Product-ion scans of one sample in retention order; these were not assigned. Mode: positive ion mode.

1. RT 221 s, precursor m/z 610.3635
> 60 %:
610.3600
5–25 %:
166.0860 / 258.1652 / 303.1776 / 350.7610 / 468.2542 / 541.1688 / 593.3357 / 608.3107 / 608.3403

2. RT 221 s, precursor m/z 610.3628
> 60 %:
610.3622
5–25 %:
187.0634 / 233.1721 / 293.2021 / 415.2002 / 469.2614 / 536.1738 / 543.2379 / 594.3201 / 608.3457

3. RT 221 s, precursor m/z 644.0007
> 60 %:
140.0686 / 231.9069 / 240.0547 / 325.1078 / 347.1555 / 520.9813 / 555.6252 / 556.1521 / 582.9927 / 602.0209

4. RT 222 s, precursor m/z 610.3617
> 60 %:
610.3598
5–25 %:
150.0923 / 168.1000 / 303.1691 / 317.1495 / 318.1901 / 491.2309 / 549.2941 / 558.8198 / 600.0865

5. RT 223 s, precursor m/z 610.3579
> 60 %:
610.3625
25–60 %:
168.1032
5–25 %:
83.0816 / 134.0590 / 150.0928 / 168.0643 / 343.0898 / 343.1595 / 383.2510 / 520.6429

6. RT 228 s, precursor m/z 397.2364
> 60 %:
226.1090
25–60 %:
208.0935
5–25 %:
138.0547 / 166.0859 / 196.0538 / 228.1119 / 271.1058 / 356.9938 / 367.0065 / 376.9989

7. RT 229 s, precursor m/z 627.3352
> 60 %:
624.0352
5–25 %:
168.1007 / 291.1740 / 293.1852 / 303.1638 / 466.2441 / 609.3271 / 610.3248 / 625.0279 / 627.3400

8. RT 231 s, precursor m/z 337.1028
> 60 %:
337.1063
5–25 %:
123.1125 / 126.0902 / 259.9590 / 299.1140 / 326.1564 / 335.1468
≤ 5 %:
219.1130 / 261.1094 / 289.0922

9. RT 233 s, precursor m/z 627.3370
> 60 %:
309.1826 / 624.0342
25–60 %:
184.0967 / 291.1723
5–25 %:
166.0853 / 292.1771 / 310.1853 / 609.3219 / 625.0357 / 627.3394

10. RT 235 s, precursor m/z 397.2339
> 60 %:
226.1079
25–60 %:
208.0978
5–25 %:
138.0547 / 166.0866 / 209.1000 / 227.1094 / 397.2303

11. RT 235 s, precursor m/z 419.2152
> 60 %:
206.0448 / 419.2180
5–25 %:
179.0932 / 207.0350 / 207.0503 / 235.0817 / 247.0835 / 248.0916 / 248.9288 / 320.1058

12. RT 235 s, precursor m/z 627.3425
> 60 %:
624.0355
25–60 %:
291.1705 / 309.1815
5–25 %:
126.0920 / 150.0919 / 184.0984 / 310.1851 / 542.0187 / 622.0291 / 625.0368

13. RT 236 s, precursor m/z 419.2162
> 60 %:
419.2140
25–60 %:
206.0440
5–25 %:
126.0914 / 248.0858 / 278.0834
≤ 5 %:
131.0123 / 164.8645 / 195.0587 / 275.1640 / 417.2338

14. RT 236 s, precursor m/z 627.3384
> 60 %:
309.1816 / 624.0296
25–60 %:
184.0952 / 291.1703
5–25 %:
126.0923 / 166.0883 / 292.1673 / 310.1824 / 625.0354 / 627.3416

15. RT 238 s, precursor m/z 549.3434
> 60 %:
299.1794 / 300.1855 / 549.3408
25–60 %:
301.1880
5–25 %:
241.1727 / 245.0573 / 300.1534 / 336.2565 / 424.2594 / 425.2666

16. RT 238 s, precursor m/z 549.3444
> 60 %:
549.3475
25–60 %:
299.1775 / 300.1836 / 301.1875
5–25 %:
241.1699 / 285.1625 / 424.2573 / 425.2639 / 426.2673 / 547.3604

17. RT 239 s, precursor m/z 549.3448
> 60 %:
549.3422
25–60 %:
299.1758 / 300.1836
5–25 %:
301.1906 / 424.2596 / 425.2702 / 426.2675
≤ 5 %:
227.1243 / 285.1521 / 454.1695

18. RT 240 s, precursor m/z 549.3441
> 60 %:
300.1840 / 549.3434
25–60 %:
299.1745
5–25 %:
227.1561 / 241.1706 / 271.1488 / 300.1457 / 301.1904 / 424.2610 / 425.2692

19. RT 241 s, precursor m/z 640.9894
> 60 %:
168.1036 / 468.2511 / 593.3340 / 639.3734
25–60 %:
180.1015 / 237.1390 / 244.0982 / 459.8793 / 481.2119 / 594.3505

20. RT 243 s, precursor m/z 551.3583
> 60 %:
299.1788 / 300.1868 / 549.3394 / 551.3582
25–60 %:
301.1906 / 426.2783
5–25 %:
211.1171 / 225.1425 / 241.1667 / 425.2679

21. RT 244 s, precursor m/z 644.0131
> 60 %:
644.0112
5–25 %:
154.0870 / 155.0753 / 321.1149 / 329.1056 / 337.1273 / 387.8565 / 602.0213 / 605.9235 / 611.3365

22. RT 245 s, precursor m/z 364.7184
> 60 %:
126.0916 / 180.1038 / 347.1972
25–60 %:
168.1040 / 293.1925 / 347.7025
5–25 %:
116.0721 / 162.0939 / 166.0879 / 293.1642

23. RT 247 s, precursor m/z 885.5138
> 60 %:
885.5101
5–25 %:
180.1035 / 254.1683 / 343.1681 / 353.2773 / 415.3496 / 635.3459 / 636.3411 / 745.5082 / 760.4304

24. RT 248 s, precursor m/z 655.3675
> 60 %:
291.1705
25–60 %:
273.1571 / 609.3225
5–25 %:
150.0962 / 168.1008 / 231.1484 / 292.1734 / 293.1887 / 338.1056 / 655.3664

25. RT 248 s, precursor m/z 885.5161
> 60 %:
885.5120
25–60 %:
343.1648 / 635.3497 / 760.4293
5–25 %:
284.1578 / 381.1013 / 540.5690 / 553.4003 / 761.4240 / 824.1462

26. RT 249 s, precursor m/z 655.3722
> 60 %:
291.1723
25–60 %:
293.1859 / 609.3275
5–25 %:
150.0932 / 168.1000 / 231.1520 / 273.1617 / 293.1487 / 294.1903 / 610.3351

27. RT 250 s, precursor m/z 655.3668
> 60 %:
291.1722
25–60 %:
609.3244
5–25 %:
150.0906 / 168.1053 / 176.1048 / 178.0878 / 292.1802 / 293.1835 / 319.1661 / 655.3736

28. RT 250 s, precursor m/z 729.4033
> 60 %:
335.2000
25–60 %:
150.0910 / 166.0891 / 180.1023 / 210.1097 / 437.2283 / 693.3881 / 694.4105
5–25 %:
336.2047 / 710.4074

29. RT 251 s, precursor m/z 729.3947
> 60 %:
335.1996
25–60 %:
210.1123 / 336.2024 / 437.2257 / 693.3871
5–25 %:
166.0863 / 180.1004 / 436.2384 / 595.3527 / 694.3811

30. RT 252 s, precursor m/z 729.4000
> 60 %:
335.1962
25–60 %:
166.0886 / 437.2303
5–25 %:
150.0906 / 210.1105 / 336.2003 / 470.2562 / 595.3514 / 596.3477 / 710.4182

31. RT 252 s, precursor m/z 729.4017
> 60 %:
210.1134 / 335.1986
25–60 %:
275.1769 / 595.3443
5–25 %:
166.0902 / 276.1342 / 294.1345 / 311.1607 / 336.2048 / 470.2657

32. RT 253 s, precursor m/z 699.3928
> 60 %:
291.1728
25–60 %:
273.1614 / 607.3115 / 644.0087
5–25 %:
275.1364 / 317.1404 / 391.2297 / 565.9631 / 608.3085 / 653.3569

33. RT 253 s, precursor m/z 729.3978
> 60 %:
335.1998
25–60 %:
210.1130 / 336.2013 / 595.3515
5–25 %:
180.1052 / 337.2113 / 419.2462 / 437.2296 / 438.2388 / 596.3631

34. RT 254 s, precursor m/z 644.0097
> 60 %:
644.0107
5–25 %:
86.0963 / 124.0372 / 138.0889 / 358.8410 / 375.1592 / 378.1895 / 449.2198 / 469.2292 / 530.9651

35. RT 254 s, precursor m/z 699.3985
> 60 %:
291.1742
25–60 %:
273.1632 / 275.1370 / 607.3143
5–25 %:
229.1368 / 274.1656 / 289.1520 / 292.1711 / 608.3196 / 644.0182

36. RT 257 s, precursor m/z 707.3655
> 60 %:
707.3657
25–60 %:
644.0172
5–25 %:
290.1031 / 421.1852 / 457.1971 / 582.2657 / 595.3510 / 644.1315 / 645.0189 / 705.3425

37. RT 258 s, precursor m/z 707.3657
> 60 %:
707.3630
25–60 %:
644.0132
5–25 %:
184.0697 / 341.1361 / 365.1476 / 379.0133 / 548.9853 / 623.0319 / 630.9973 / 643.9404

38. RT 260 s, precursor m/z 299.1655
> 60 %:
85.0260 / 195.0809 / 205.0315 / 235.1695 / 254.0593 / 257.1052
25–60 %:
85.9768 / 131.0891 / 259.1319 / 282.2867

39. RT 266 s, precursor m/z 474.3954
> 60 %:
474.3914
5–25 %:
107.0841 / 117.9995 / 119.0865 / 161.1028 / 162.0579 / 175.1498 / 177.1627 / 203.1849 / 408.6990

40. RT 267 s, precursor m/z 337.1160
> 60 %:
126.0960 / 248.9680 / 269.0659 / 274.1040 / 282.0537 / 297.1607 / 326.1586 / 326.6622 / 331.2171 / 332.2230

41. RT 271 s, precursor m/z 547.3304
> 60 %:
422.2443 / 547.3365
25–60 %:
255.1501 / 423.2491
5–25 %:
87.0800 / 253.1682 / 363.2281 / 404.2286 / 470.9352 / 500.6086

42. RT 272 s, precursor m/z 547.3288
> 60 %:
422.2475 / 547.3348
25–60 %:
255.1467
5–25 %:
260.9346 / 320.1760 / 322.9004 / 337.1112 / 423.2456 / 466.2552 / 467.7296

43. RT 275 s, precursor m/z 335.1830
> 60 %:
335.1859
5–25 %:
79.0528 / 151.0019 / 192.0151 / 209.1330 / 216.9632 / 306.8894 / 311.1969 / 330.9323 / 333.2031

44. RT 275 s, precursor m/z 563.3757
> 60 %:
563.3760
≤ 5 %:
204.1387 / 232.0808 / 258.0754 / 297.9570 / 334.1691 / 405.0045 / 415.3203 / 508.4769 / 522.1514

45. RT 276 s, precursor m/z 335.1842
> 60 %:
335.1870
25–60 %:
331.2146
5–25 %:
99.9907 / 157.0848 / 163.0264 / 176.9413 / 245.0845 / 268.9485 / 299.7979 / 326.1591

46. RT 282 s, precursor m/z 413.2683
> 60 %:
413.2670
5–25 %:
123.0418 / 208.9777 / 221.0665 / 238.9578 / 322.9198 / 332.2120 / 349.2285 / 380.0932 / 399.0645

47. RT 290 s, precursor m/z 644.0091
> 60 %:
644.0077
5–25 %:
181.1275 / 224.0836 / 385.2272 / 430.9986 / 549.9777 / 594.3797 / 605.1774 / 626.3539 / 641.0023

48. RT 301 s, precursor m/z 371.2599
> 60 %:
145.1015 / 241.1458 / 325.2562 / 337.1585 / 360.0142
25–60 %:
231.0569 / 241.0806 / 351.9587 / 355.2660 / 359.6820

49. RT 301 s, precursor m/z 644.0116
> 60 %:
644.0112
5–25 %:
266.9968 / 368.4561 / 395.4263 / 421.1968 / 452.2526 / 464.1620 / 535.2281 / 568.0502 / 580.8715

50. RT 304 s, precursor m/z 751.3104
> 60 %:
437.1973
25–60 %:
438.1936
5–25 %:
439.2054 / 454.2467 / 481.2577 / 503.5524 / 531.6510 / 594.6102 / 608.0074 / 674.1394

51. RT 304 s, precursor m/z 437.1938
> 60 %:
437.1932
5–25 %:
145.1061 / 148.0041 / 159.1197 / 203.0621 / 209.1109 / 217.1483 / 381.1652 / 400.3340 / 435.2479

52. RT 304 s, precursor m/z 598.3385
> 60 %:
162.0556 / 190.0503 / 208.0606
25–60 %:
355.2638 / 595.3423
5–25 %:
164.0667 / 245.1556 / 345.1747 / 470.2632 / 472.2477

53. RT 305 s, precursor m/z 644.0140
> 60 %:
644.0074
5–25 %:
213.0894 / 411.0545 / 483.1827 / 496.5486 / 544.4197 / 562.3185 / 566.9097 / 587.1771 / 641.0041

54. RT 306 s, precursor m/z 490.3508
> 60 %:
490.3524
5–25 %:
81.0676 / 88.0396 / 109.0942 / 182.0866 / 204.0884 / 237.9265 / 331.2351 / 362.1383 / 473.3242

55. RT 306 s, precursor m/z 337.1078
> 60 %:
337.1047
5–25 %:
140.0497 / 324.0336
≤ 5 %:
136.0374 / 185.9759 / 213.1686 / 223.1242 / 301.1545 / 311.1080 / 335.2136

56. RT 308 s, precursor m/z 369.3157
> 60 %:
86.0961 / 139.0505 / 215.1762 / 221.0386 / 251.9354 / 290.0061 / 351.0095 / 352.3106 / 357.4419 / 369.3121

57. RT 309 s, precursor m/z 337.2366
> 60 %:
337.2350
5–25 %:
97.9885 / 158.0419 / 262.8949 / 270.7694 / 291.2731 / 315.8880 / 319.2254 / 321.2949
≤ 5 %:
321.2496

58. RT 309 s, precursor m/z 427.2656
> 60 %:
285.2433
5–25 %:
109.1011 / 286.2461
≤ 5 %:
137.1298 / 153.0920 / 172.9441 / 286.2058 / 408.2648 / 414.1837 / 425.3372

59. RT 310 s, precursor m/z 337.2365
> 60 %:
337.2321
5–25 %:
117.0726 / 136.0523 / 175.1040 / 237.0130 / 256.9580 / 260.9803 / 291.2781 / 321.2842 / 331.2227

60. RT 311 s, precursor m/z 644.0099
> 60 %:
644.0146
5–25 %:
223.0692 / 239.1097 / 259.0885 / 313.1061 / 317.1006 / 338.0966 / 341.1526 / 347.1678 / 587.3762

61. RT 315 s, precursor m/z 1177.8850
> 60 %:
357.2799
25–60 %:
358.2832 / 785.5925
5–25 %:
339.2696 / 375.2905 / 786.5958 / 787.5997
≤ 5 %:
359.2866 / 376.2934

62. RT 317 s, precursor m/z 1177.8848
> 60 %:
357.2801
25–60 %:
358.2833 / 785.5924 / 786.5961
5–25 %:
339.2697 / 375.2907 / 787.5992
≤ 5 %:
376.2930

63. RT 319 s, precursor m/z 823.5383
> 60 %:
449.2552 / 823.5450
25–60 %:
413.2368 / 431.2514 / 467.2690
5–25 %:
395.2240 / 447.2437 / 450.2634 / 610.3951 / 685.3142

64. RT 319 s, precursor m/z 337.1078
> 60 %:
337.1086
5–25 %:
321.2591
≤ 5 %:
128.9993 / 159.0790 / 175.1434 / 224.0901 / 280.1286 / 307.1013 / 308.1099 / 329.7036

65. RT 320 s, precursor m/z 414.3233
> 60 %:
414.3206
5–25 %:
109.1007 / 116.0694 / 135.1148 / 149.0958 / 180.9833 / 196.9597 / 389.1945 / 396.3201 / 412.2441

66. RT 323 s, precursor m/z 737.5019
> 60 %:
737.5016
5–25 %:
184.0750 / 223.0630 / 270.2751 / 283.0770 / 418.6795 / 650.8734 / 651.8795 / 662.0284 / 664.6628

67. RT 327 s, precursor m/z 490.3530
> 60 %:
490.3517
25–60 %:
437.1843
5–25 %:
165.0906 / 276.9703 / 357.2268 / 411.2164 / 419.1721 / 442.1997 / 455.1993 / 473.3486

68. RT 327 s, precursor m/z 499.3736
> 60 %:
499.3770
5–25 %:
81.0710 / 155.0031 / 279.2359 / 313.2549 / 357.1093 / 386.8667 / 453.1583 / 457.2178 / 476.2155

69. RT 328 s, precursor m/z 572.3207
> 60 %:
299.2607 / 518.2941 / 572.3222
25–60 %:
300.2621
5–25 %:
122.0612 / 158.0813 / 176.0924 / 494.0244 / 500.2686 / 519.2906

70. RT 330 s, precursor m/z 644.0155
> 60 %:
644.0092
5–25 %:
87.0170 / 135.9991 / 141.0790 / 207.0126 / 489.9490 / 619.7069 / 626.1783 / 626.4033 / 641.5131

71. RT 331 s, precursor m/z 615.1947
> 60 %:
615.1871
25–60 %:
313.2740 / 471.1582 / 543.1758 / 587.1968
5–25 %:
442.1098 / 458.1258 / 515.1246 / 580.3438 / 589.1927

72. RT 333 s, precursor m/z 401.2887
> 60 %:
401.2904
5–25 %:
116.0407 / 191.0227 / 230.7552 / 245.9484 / 294.9775 / 377.9974 / 383.1687 / 388.0151 / 399.2978

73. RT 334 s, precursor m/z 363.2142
> 60 %:
363.2148
5–25 %:
137.0483 / 237.0996 / 279.2439 / 324.1398 / 331.1788 / 337.2220 / 354.6765 / 361.0388 / 361.2635

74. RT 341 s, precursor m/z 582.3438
> 60 %:
208.0612
25–60 %:
162.0562 / 190.0515
5–25 %:
209.0661 / 313.2775 / 453.1811 / 532.2806 / 532.3164 / 558.0134 / 564.3444

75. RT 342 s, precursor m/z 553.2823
> 60 %:
553.2843
5–25 %:
145.0928 / 158.0856 / 423.2692 / 437.2276 / 465.2344 / 495.2641 / 507.2409 / 523.2784 / 525.2794

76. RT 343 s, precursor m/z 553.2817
> 60 %:
553.2782
5–25 %:
106.0515 / 124.9412 / 191.1494 / 339.2348 / 420.2324 / 423.2292 / 479.2549 / 525.2880 / 550.6224

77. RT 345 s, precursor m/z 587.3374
> 60 %:
313.2743 / 532.3021
25–60 %:
158.0820 / 176.0918 / 314.2799 / 587.3419
5–25 %:
140.0691 / 514.2913 / 533.3145 / 550.3171

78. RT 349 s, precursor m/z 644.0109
> 60 %:
644.0098
25–60 %:
339.2864
5–25 %:
188.0891 / 521.2759 / 558.3224 / 559.3256 / 606.3576 / 609.8813 / 624.3392 / 642.3616

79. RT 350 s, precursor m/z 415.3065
> 60 %:
415.3088
5–25 %:
99.9927 / 136.0085 / 190.9904 / 223.1708 / 375.8477 / 393.9032 / 397.3408 / 398.3175 / 413.3193

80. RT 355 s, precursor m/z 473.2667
> 60 %:
433.2346
5–25 %:
136.9314 / 313.2745 / 415.2263 / 433.1943 / 434.2397 / 449.1921 / 450.2045 / 458.2640 / 473.2673

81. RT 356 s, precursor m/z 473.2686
> 60 %:
433.2345
25–60 %:
313.2767
5–25 %:
193.8822 / 195.0067 / 271.2373 / 314.2804 / 415.2200 / 433.1709 / 434.2402 / 473.2709

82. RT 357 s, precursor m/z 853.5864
> 60 %:
853.5865
5–25 %:
184.0721 / 313.2716
≤ 5 %:
203.9996 / 213.1585 / 345.1550 / 446.2466 / 454.2998 / 614.6934 / 714.1569

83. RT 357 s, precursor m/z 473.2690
> 60 %:
433.2334
25–60 %:
415.2263
5–25 %:
95.0883 / 269.0726 / 293.1010 / 299.2601 / 308.9424 / 313.2815 / 364.1627 / 434.2352

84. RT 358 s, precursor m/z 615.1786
> 60 %:
613.1793
25–60 %:
615.1754
5–25 %:
339.2945 / 469.1322 / 471.1263 / 483.1205 / 558.3161 / 570.1644 / 572.1641 / 588.1800

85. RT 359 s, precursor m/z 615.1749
> 60 %:
613.1777 / 615.1789
25–60 %:
469.1412
5–25 %:
471.1361 / 472.1359 / 570.1649 / 572.1553 / 574.1608 / 585.1899 / 612.3423

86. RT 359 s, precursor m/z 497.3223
> 60 %:
497.3247
25–60 %:
184.0742
5–25 %:
495.3098
≤ 5 %:
173.0269 / 193.1625 / 200.0470 / 313.2708 / 357.3068 / 437.2016 / 461.0268

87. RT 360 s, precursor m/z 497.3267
> 60 %:
497.3251
25–60 %:
184.0742
5–25 %:
125.0015 / 155.0152 / 198.0581 / 313.2708 / 324.1021 / 413.2450 / 450.6867 / 495.3161

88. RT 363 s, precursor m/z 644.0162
> 60 %:
644.0144
25–60 %:
317.0661
5–25 %:
317.0398 / 385.0003 / 475.2370 / 567.2023 / 570.3780 / 621.9311 / 625.1492 / 641.9008

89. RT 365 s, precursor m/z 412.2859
> 60 %:
412.2864
5–25 %:
139.0735 / 148.1069 / 149.1308 / 172.9048 / 348.2892 / 349.2863 / 363.4089 / 371.2383 / 397.3066

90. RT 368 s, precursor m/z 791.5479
> 60 %:
451.2731 / 791.5507
25–60 %:
415.2523 / 433.2625 / 452.2774
5–25 %:
397.2473 / 416.2622 / 434.2695 / 453.2827
≤ 5 %:
398.2526

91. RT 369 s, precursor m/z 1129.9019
> 60 %:
359.2964
25–60 %:
753.6036
5–25 %:
323.2722 / 341.2856 / 360.2997 / 735.5958 / 754.6078
≤ 5 %:
249.1853 / 263.1999 / 755.6108

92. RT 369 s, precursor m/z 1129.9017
> 60 %:
359.2966
25–60 %:
360.2995 / 753.6055
5–25 %:
323.2743 / 341.2840 / 735.5930 / 754.6058 / 755.6175
≤ 5 %:
209.1570 / 263.2024

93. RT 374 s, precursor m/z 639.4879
> 60 %:
339.2220 / 357.2333 / 375.2434 / 639.4886
5–25 %:
321.2102 / 340.2263 / 358.2355 / 376.2461
≤ 5 %:
341.2279 / 377.2470

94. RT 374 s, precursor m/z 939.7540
> 60 %:
639.4883
25–60 %:
339.2227 / 357.2332 / 375.2426 / 640.4920
5–25 %:
340.2247 / 345.2394 / 358.2369 / 376.2462 / 641.4957

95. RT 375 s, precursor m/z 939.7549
> 60 %:
639.4873
25–60 %:
339.2224 / 357.2313 / 375.2433 / 640.4905
5–25 %:
321.2107 / 340.2238 / 358.2350 / 376.2472 / 641.4941

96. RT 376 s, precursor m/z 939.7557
> 60 %:
639.4889
25–60 %:
339.2250 / 357.2316 / 375.2443 / 640.4947
5–25 %:
321.2133 / 340.2230 / 358.2350 / 376.2450 / 641.4928

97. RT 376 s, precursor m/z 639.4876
> 60 %:
339.2214 / 357.2335 / 375.2418 / 639.4908
25–60 %:
340.2259
5–25 %:
321.2125 / 341.2173 / 358.2336 / 376.2514 / 553.2973

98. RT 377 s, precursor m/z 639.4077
> 60 %:
639.4059
25–60 %:
339.2175 / 357.2332
5–25 %:
287.1451 / 321.2113 / 340.2270 / 358.2296 / 375.2448 / 535.1088 / 597.0648

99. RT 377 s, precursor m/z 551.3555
> 60 %:
551.3590
5–25 %:
393.2088 / 421.2042 / 435.2180 / 453.2648 / 465.2287 / 509.2592 / 525.2936
≤ 5 %:
422.2050 / 481.2318

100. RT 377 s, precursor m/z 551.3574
> 60 %:
551.3568
5–25 %:
409.2456 / 421.2058 / 451.2011 / 465.2307 / 509.2443
≤ 5 %:
393.2061 / 435.2154 / 481.2627 / 525.2733

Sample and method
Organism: Homo sapiens
Acquired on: impact
Sample: extract: ethanol-water (9:1); time: day 0; method: C18 reverse phase, ESI positive, Maxis Impact HD; material: feces; clinical group: healthy
Title: Malawi Legume Study
Accession: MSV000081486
